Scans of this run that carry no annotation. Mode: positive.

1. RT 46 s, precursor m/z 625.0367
Dominant (above 70% of base peak) | 622.028
Major (30-70%) | 623.032
Minor (10-30%) | 540.005
Trace (below 10%) | 245.933 247.932 269.936 287.947 289.940 290.928 331.953 351.960 373.959 393.967 395.966 411.980 413.975 415.972 455.985 456.991 457.986 475.994 476.993 477.989 478.989 541.008 558.017 559.013

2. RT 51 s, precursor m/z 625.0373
Dominant (above 70% of base peak) | 622.028
Minor (10-30%) | 540.006 623.032
Trace (below 10%) | 289.941 329.952 331.951 351.959 373.965 393.968 413.975 415.968 455.987 457.976 475.993 477.989 478.986 541.008 558.016 559.023

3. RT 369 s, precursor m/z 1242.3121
Dominant (above 70% of base peak) | 416.216
Major (30-70%) | 120.077 136.073 147.077 248.126
Minor (10-30%) | 129.103 184.073 251.106 270.145 288.159 376.190 398.205 417.217 529.252 544.259 702.328 944.473
Trace (below 10%) | 130.051 131.082 138.057 169.093 170.097 234.127 382.205 399.193 440.211 556.291 703.345

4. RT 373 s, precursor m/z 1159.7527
Dominant (above 70% of base peak) | 120.079 416.214
Major (30-70%) | 136.073 248.123
Minor (10-30%) | 121.082 129.101 130.046 147.075 169.096 184.071 216.100 229.116 231.093 270.146 283.147 288.154 398.201 417.221 440.213
Trace (below 10%) | 230.116 247.140 311.131 526.263 574.278 702.330 782.570 797.438 944.480

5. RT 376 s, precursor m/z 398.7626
Dominant (above 70% of base peak) | 337.203
Major (30-70%) | 319.192 331.214 339.220
Minor (10-30%) | 124.998 163.014 184.069 198.970 313.208 321.206 338.202 340.223
Trace (below 10%) | 76.929 172.952 224.100 258.048 283.257 295.192 320.193 332.219 355.206

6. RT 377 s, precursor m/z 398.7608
Dominant (above 70% of base peak) | 337.204
Major (30-70%) | 163.015 319.195 339.222
Minor (10-30%) | 125.000 184.071 295.197 313.203 320.196 321.210 331.213 338.208 357.236
Trace (below 10%) | 86.094 95.082 136.899 181.027 272.157 307.055 314.204 322.215 332.215 337.159 338.157 339.163 340.221 355.214 356.226

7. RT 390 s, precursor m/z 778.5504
Dominant (above 70% of base peak) | 146.980
Major (30-70%) | 597.489
Minor (10-30%) | 184.073 478.328 502.332 504.346 575.504 576.511 721.479 723.488
Trace (below 10%) | 85.104 86.099 125.000 140.063 164.984 263.236 441.238 479.329 502.291 503.331 505.354 575.442 577.281 577.509 598.492 599.501 722.470 722.542

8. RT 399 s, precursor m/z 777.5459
Dominant (above 70% of base peak) | 184.072
Major (30-70%) | 146.981 597.490
Minor (10-30%) | 478.330 502.333 504.340 575.500 598.487 721.473
Trace (below 10%) | 135.121 137.133 163.010 185.074 239.240 263.237 441.238 443.241 479.324 503.328 576.515 577.519 597.365 664.250 721.420 722.475

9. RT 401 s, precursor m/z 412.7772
Dominant (above 70% of base peak) | 337.207
Major (30-70%) | 319.196 339.220
Minor (10-30%) | 124.997 163.013 184.074 321.203 338.214 359.242
Trace (below 10%) | 119.084 135.080 198.977 216.983 224.104 258.034 281.141 320.197 338.156 340.185 340.221 341.196 341.232 342.237 347.203 360.227

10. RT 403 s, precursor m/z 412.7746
Dominant (above 70% of base peak) | 337.205
Major (30-70%) | 319.196 339.223
Minor (10-30%) | 124.998 163.012 184.076 198.962 321.212 322.212 338.213 341.241 357.234
Trace (below 10%) | 86.091 164.024 180.962 181.022 215.054 216.980 281.138 320.222 339.166 340.234

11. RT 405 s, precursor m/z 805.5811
Dominant (above 70% of base peak) | 184.071
Major (30-70%) | 146.979
Minor (10-30%) | 478.324 502.333 504.345 603.545 625.509 749.534
Trace (below 10%) | 109.098 146.941 184.042 185.074 316.039 502.285 503.335 505.341 506.360 552.246 554.345 577.518 578.516 597.487 623.505 624.508 626.512 721.477 747.491 750.520

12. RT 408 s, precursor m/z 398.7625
Dominant (above 70% of base peak) | 337.203
Major (30-70%) | 163.013 319.192 339.217
Minor (10-30%) | 124.998 184.073 313.204 321.211 331.214 338.209 340.218 357.229
Trace (below 10%) | 86.093 98.982 137.059 145.011 164.015 166.062 181.022 185.048 190.960 198.964 216.979 283.257 320.187 322.209 354.229 355.212

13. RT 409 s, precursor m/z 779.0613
Dominant (above 70% of base peak) | 146.979
Major (30-70%) | 184.072 597.487 721.473
Minor (10-30%) | 86.096 478.326 502.322 504.343 575.504 576.501 577.512 598.488 599.501 722.474 723.491
Trace (below 10%) | 104.107 181.023 185.073 263.230 441.225 479.329 480.331 503.314 503.351 505.347 524.309 597.415 777.535

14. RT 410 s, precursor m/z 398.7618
Dominant (above 70% of base peak) | 337.204
Major (30-70%) | 319.193 339.217
Minor (10-30%) | 124.997 163.014 184.072 216.977 313.201 321.215 331.214 338.204 340.220
Trace (below 10%) | 86.096 107.086 136.999 164.018 181.027 198.969 223.090 250.253 264.270 314.203 319.155 320.197 322.210 332.223 355.220 357.233

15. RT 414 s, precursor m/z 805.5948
Dominant (above 70% of base peak) | 184.072
Major (30-70%) | 146.980
Minor (10-30%) | 502.334 603.536 625.509 749.511
Trace (below 10%) | 86.094 104.106 135.115 185.074 247.238 419.259 478.330 479.331 490.330 503.334 504.339 578.258 604.549 610.609 623.514 624.507 625.435 626.519 721.471 747.487 750.518 780.559

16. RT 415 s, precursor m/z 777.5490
Dominant (above 70% of base peak) | 184.072
Major (30-70%) | 146.979 597.477
Minor (10-30%) | 185.074 478.322 502.335 575.512 598.486 721.483
Trace (below 10%) | 124.998 175.132 239.235 337.206 445.274 465.240 478.265 479.334 502.276 503.328 504.340 505.356 576.510 577.516 596.550 597.324 597.395 599.505 722.481

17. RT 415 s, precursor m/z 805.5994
Dominant (above 70% of base peak) | 184.072
Major (30-70%) | 146.980
Minor (10-30%) | 478.332 504.341 603.532 625.515 749.497
Trace (below 10%) | 95.088 164.992 185.073 203.181 263.242 502.330 503.330 505.339 506.349 554.311 575.498 577.530 601.494 603.463 604.536 623.472 623.504 626.522 668.290 748.554 750.499

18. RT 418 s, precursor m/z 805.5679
Dominant (above 70% of base peak) | 184.072
Major (30-70%) | 146.980
Minor (10-30%) | 502.328 625.515 749.506
Trace (below 10%) | 184.034 185.071 265.245 337.218 465.244 478.322 504.331 505.353 506.371 508.361 528.350 529.353 575.501 599.495 603.530 604.544 623.499 624.515 626.520 747.496 748.496 750.533 751.534

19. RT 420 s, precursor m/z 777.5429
Dominant (above 70% of base peak) | 184.072
Major (30-70%) | 146.981 478.330 597.486
Minor (10-30%) | 185.076 502.335 504.342 575.503 721.478
Trace (below 10%) | 86.096 95.083 123.120 184.017 239.234 419.250 437.189 465.235 479.332 503.327 505.336 576.509 577.512 581.176 598.432 598.499 599.510 664.277 722.476

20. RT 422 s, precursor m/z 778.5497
Dominant (above 70% of base peak) | 146.981 597.485
Major (30-70%) | 184.072 721.477
Minor (10-30%) | 185.076 478.332 502.327 504.335 575.502 577.511 598.485 599.501 723.479
Trace (below 10%) | 86.096 109.098 123.112 239.236 441.236 443.247 465.245 479.331 503.333 505.357 524.311 575.442 576.505 578.523 722.476

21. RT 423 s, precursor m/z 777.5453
Dominant (above 70% of base peak) | 184.071
Major (30-70%) | 146.980 597.487 721.476
Minor (10-30%) | 185.078 478.326 502.328 504.340 575.503
Trace (below 10%) | 86.093 109.100 163.013 186.071 216.985 239.239 263.241 441.237 478.270 479.256 479.335 502.267 503.334 505.353 576.511 577.501 577.533 598.490 722.479

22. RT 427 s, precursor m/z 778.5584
Dominant (above 70% of base peak) | 146.981
Major (30-70%) | 184.071 597.485 721.481
Minor (10-30%) | 478.329 502.327 504.349 575.506 598.488 599.502 723.498
Trace (below 10%) | 95.086 109.102 121.100 185.073 239.230 265.244 419.246 445.272 465.231 478.257 479.299 479.332 503.341 504.290 576.507 577.510 722.478

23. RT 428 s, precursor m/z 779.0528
Dominant (above 70% of base peak) | 146.980
Major (30-70%) | 184.071 575.501 597.484 721.484
Minor (10-30%) | 478.328 502.326 504.337 576.506 577.520 598.489 599.504 722.483 723.486
Trace (below 10%) | 86.096 109.099 123.114 147.981 164.993 185.072 337.206 443.248 445.273 478.264 479.334 503.337 505.349 600.508

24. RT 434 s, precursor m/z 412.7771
Dominant (above 70% of base peak) | 337.202
Major (30-70%) | 184.071 339.223
Minor (10-30%) | 86.096 124.999 163.011 216.976 319.196 338.208 341.237
Trace (below 10%) | 109.100 143.001 146.996 181.020 187.007 190.965 198.969 320.202 321.209 340.224 341.195 343.195 356.222 357.224 359.239

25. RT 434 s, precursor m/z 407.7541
Dominant (above 70% of base peak) | 184.072
Minor (10-30%) | 124.999 163.018 189.004 199.010 262.258 264.269 335.165 336.172
Trace (below 10%) | 86.094 128.962 140.981 142.996 167.036 174.983 181.023 185.009 185.075 203.025 215.033 240.091 258.012 331.149 333.149 334.176 337.186 338.203 354.190

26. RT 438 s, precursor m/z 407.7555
Dominant (above 70% of base peak) | 184.071
Major (30-70%) | 124.999 163.015
Minor (10-30%) | 179.032 185.074 189.010 198.999 225.043 264.265 335.165
Trace (below 10%) | 130.999 134.991 136.998 140.979 165.018 174.986 181.028 183.027 185.007 190.998 209.081 241.061 331.134 334.166 336.166 337.194 354.186 355.191

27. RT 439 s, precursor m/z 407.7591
Dominant (above 70% of base peak) | 184.072
Major (30-70%) | 163.012 264.268
Minor (10-30%) | 105.072 124.998 170.994 174.988 185.009 335.168 355.195
Trace (below 10%) | 104.109 123.118 146.988 155.000 164.019 167.037 168.997 180.994 183.021 184.042 185.063 188.998 190.999 201.013 203.021 256.015 263.256 333.164

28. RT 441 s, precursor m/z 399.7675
Dominant (above 70% of base peak) | 337.203
Major (30-70%) | 319.194 339.222
Minor (10-30%) | 125.000 163.013 184.070 313.202 320.200 321.208 331.214 332.219 338.207 340.223
Trace (below 10%) | 86.092 162.987 164.016 181.021 185.075 191.069 198.967 216.973 224.107 250.252 264.262 295.193 341.202 355.216 357.231

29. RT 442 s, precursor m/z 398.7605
Dominant (above 70% of base peak) | 337.202
Major (30-70%) | 163.015 184.074 319.194 339.215
Minor (10-30%) | 124.998 162.949 189.042 216.975 295.191 311.295 313.206 320.194 321.207 331.219 332.222 338.208 340.224
Trace (below 10%) | 86.098 181.025 185.077 198.966 290.887 314.213 339.162 341.213 355.216 357.233

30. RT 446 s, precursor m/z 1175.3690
Dominant (above 70% of base peak) | 184.072
Major (30-70%) | 146.980
Minor (10-30%) | 478.328 721.470 780.552 782.555 786.612 808.591
Trace (below 10%) | 184.035 185.074 198.090 502.323 504.327 505.338 597.486 603.547 722.490 723.496 724.490 749.498 750.506 758.572 781.557 783.579 784.585 809.574 810.577 1173.368

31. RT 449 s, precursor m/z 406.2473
Dominant (above 70% of base peak) | 184.071
Minor (10-30%) | 124.996 163.014 189.000 264.269
Trace (below 10%) | 86.096 102.093 130.997 140.989 157.015 169.014 174.987 182.993 184.993 191.008 202.999 203.023 205.019 215.015 239.241 262.256 274.001 333.151 334.164 335.166 336.194 337.182 343.192

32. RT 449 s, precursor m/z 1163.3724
Dominant (above 70% of base peak) | 184.072
Minor (10-30%) | 597.481 599.492 780.552 782.566 783.565
Trace (below 10%) | 146.981 185.075 198.088 478.332 502.326 504.345 577.517 598.485 721.472 722.476 723.502 724.493 749.500 758.566 760.621 761.589 780.496 781.560 784.577 787.610 808.534 808.597

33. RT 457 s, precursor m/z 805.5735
Dominant (above 70% of base peak) | 184.072
Minor (10-30%) | 146.981 625.516 749.513
Trace (below 10%) | 86.094 124.998 163.016 163.146 185.080 186.075 247.244 275.970 478.328 502.327 504.348 505.333 506.353 577.517 601.514 602.516 603.536 604.532 623.503 624.501 626.523 747.498 748.489 750.529

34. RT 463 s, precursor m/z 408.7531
Dominant (above 70% of base peak) | 184.072
Major (30-70%) | 124.997 163.012
Minor (10-30%) | 130.998 174.991 181.022 183.027 185.004 189.004 264.264
Trace (below 10%) | 86.099 142.998 159.011 167.041 169.017 170.992 171.031 176.991 181.050 185.079 191.001 199.022 215.030 262.249 334.170 335.177 336.184 339.221

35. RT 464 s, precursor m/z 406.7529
Dominant (above 70% of base peak) | 184.073
Minor (10-30%) | 124.998 163.014 189.001 264.266
Trace (below 10%) | 98.984 116.984 130.994 142.982 153.986 157.018 168.039 174.988 176.983 181.029 183.031 184.040 185.009 190.997 199.026 205.018 262.247 265.277 321.220 334.176 335.173 336.179 337.170

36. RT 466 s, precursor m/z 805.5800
Dominant (above 70% of base peak) | 184.072
Minor (10-30%) | 146.980 625.515
Trace (below 10%) | 86.096 121.096 124.998 185.073 467.255 478.327 479.338 490.363 502.332 503.332 504.275 504.346 505.343 506.361 507.371 601.523 603.532 604.541 623.498 624.514 626.515 747.505 748.496 749.501 750.523

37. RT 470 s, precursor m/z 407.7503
Dominant (above 70% of base peak) | 184.071
Minor (10-30%) | 124.997 163.014 181.024 185.013 185.074 189.003 262.253 264.265
Trace (below 10%) | 102.090 105.065 118.980 130.999 142.999 144.996 153.018 154.998 167.015 169.014 174.988 177.019 184.043 190.998 225.043 263.256 334.170 335.168 355.192

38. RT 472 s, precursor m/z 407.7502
Dominant (above 70% of base peak) | 184.072
Minor (10-30%) | 124.998 163.015 181.027 189.004 264.269
Trace (below 10%) | 86.091 98.984 130.998 136.991 140.981 146.994 161.010 166.064 170.994 172.986 174.989 187.001 190.999 199.025 211.028 226.012 256.017 262.248 265.266 335.169 337.195 354.196

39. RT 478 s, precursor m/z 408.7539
Dominant (above 70% of base peak) | 184.072
Minor (10-30%) | 124.998 163.017 181.025 185.009 189.003 199.024 262.250 264.268
Trace (below 10%) | 86.098 116.983 130.999 140.983 153.017 169.011 174.992 176.985 177.021 185.073 191.000 203.021 205.014 225.035 258.001 283.264 335.166 336.160 355.197

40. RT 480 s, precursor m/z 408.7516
Dominant (above 70% of base peak) | 184.071
Major (30-70%) | 124.999
Minor (10-30%) | 86.095 163.014 187.002 189.003 262.250 264.265
Trace (below 10%) | 79.052 116.983 140.984 153.021 157.017 164.011 167.015 171.013 174.989 181.025 181.056 185.008 191.000 199.028 201.025 205.019 225.047 265.273 335.164 337.172

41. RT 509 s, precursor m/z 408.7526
Dominant (above 70% of base peak) | 184.072
Minor (10-30%) | 185.074 189.004 262.249 264.268
Trace (below 10%) | 86.093 109.099 118.976 124.997 131.001 142.996 145.014 153.018 159.004 163.011 167.034 170.993 174.992 181.024 183.048 185.009 195.026 199.024 201.006 203.012 219.000 263.254 334.166

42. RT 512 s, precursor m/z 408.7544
Dominant (above 70% of base peak) | 184.072
Minor (10-30%) | 125.000 163.016 262.249 264.267
Trace (below 10%) | 86.090 95.088 116.980 142.979 153.019 156.977 157.010 158.987 164.018 174.987 181.025 185.009 185.074 186.078 189.006 191.004 199.019 255.073 265.273 335.169 337.188 354.189

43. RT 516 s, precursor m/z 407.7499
Dominant (above 70% of base peak) | 184.072
Major (30-70%) | 264.267
Minor (10-30%) | 124.999 163.013 262.252
Trace (below 10%) | 82.062 86.097 98.985 130.999 140.982 156.980 170.996 172.988 174.988 175.997 185.016 185.049 185.076 187.003 189.006 199.024 201.014 235.097 263.256 265.267 336.183

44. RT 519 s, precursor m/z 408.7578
Dominant (above 70% of base peak) | 184.072
Minor (10-30%) | 124.997 262.255 264.267
Trace (below 10%) | 86.097 157.014 163.010 170.997 174.992 181.025 183.032 185.009 185.074 186.081 187.009 189.004 190.982 195.068 199.032 201.018 225.043 239.057 256.035 258.011 265.270 274.000 335.123 355.187

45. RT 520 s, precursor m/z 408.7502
Dominant (above 70% of base peak) | 184.072
Major (30-70%) | 264.266
Minor (10-30%) | 124.997 262.253
Trace (below 10%) | 86.093 121.101 130.981 136.122 155.033 163.013 176.984 181.025 185.076 186.074 189.005 199.030 201.012 227.035 241.023 265.274

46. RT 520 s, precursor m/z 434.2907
Dominant (above 70% of base peak) | 184.071
Minor (10-30%) | 161.007 163.013 209.013
Trace (below 10%) | 104.105 123.114 124.999 142.969 153.022 170.989 177.017 182.998 189.008 191.005 202.017 203.022 207.063 211.017 218.187 225.047 237.101 259.103 263.259 264.260 266.070 273.025 273.986 275.999

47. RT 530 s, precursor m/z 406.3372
Dominant (above 70% of base peak) | 184.071
Minor (10-30%) | 125.000 262.250 264.268
Trace (below 10%) | 86.094 95.084 130.997 140.986 142.998 163.014 166.062 174.994 185.075 186.012 263.251 264.233 265.274 276.242 336.185

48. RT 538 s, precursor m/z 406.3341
Dominant (above 70% of base peak) | 184.072
Minor (10-30%) | 124.998 262.253 264.267
Trace (below 10%) | 81.053 98.986 163.017 174.987 183.023 185.010 185.075 189.006 248.234 263.245 264.153 265.264 290.100

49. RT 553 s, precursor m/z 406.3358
Dominant (above 70% of base peak) | 184.073
Major (30-70%) | 264.268
Minor (10-30%) | 262.251
Trace (below 10%) | 86.094 87.096 91.049 93.057 124.997 163.011 185.076 186.086 189.000 213.023 265.272

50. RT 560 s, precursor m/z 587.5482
Dominant (above 70% of base peak) | 587.547

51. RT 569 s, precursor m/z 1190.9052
Dominant (above 70% of base peak) | 184.072
Minor (10-30%) | 146.980 808.579
Trace (below 10%) | 133.087 147.048 177.111 185.075 599.499 625.503 626.523 722.562 749.518 750.517 751.524 760.580 761.604 773.519 782.565 783.571 786.614 787.604 788.613 807.631 808.514 809.584 810.602 811.623 832.587

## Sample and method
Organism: Homo sapiens
MS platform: maXis
Sample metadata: material: plasma
Study: S aureus infection biomarkers
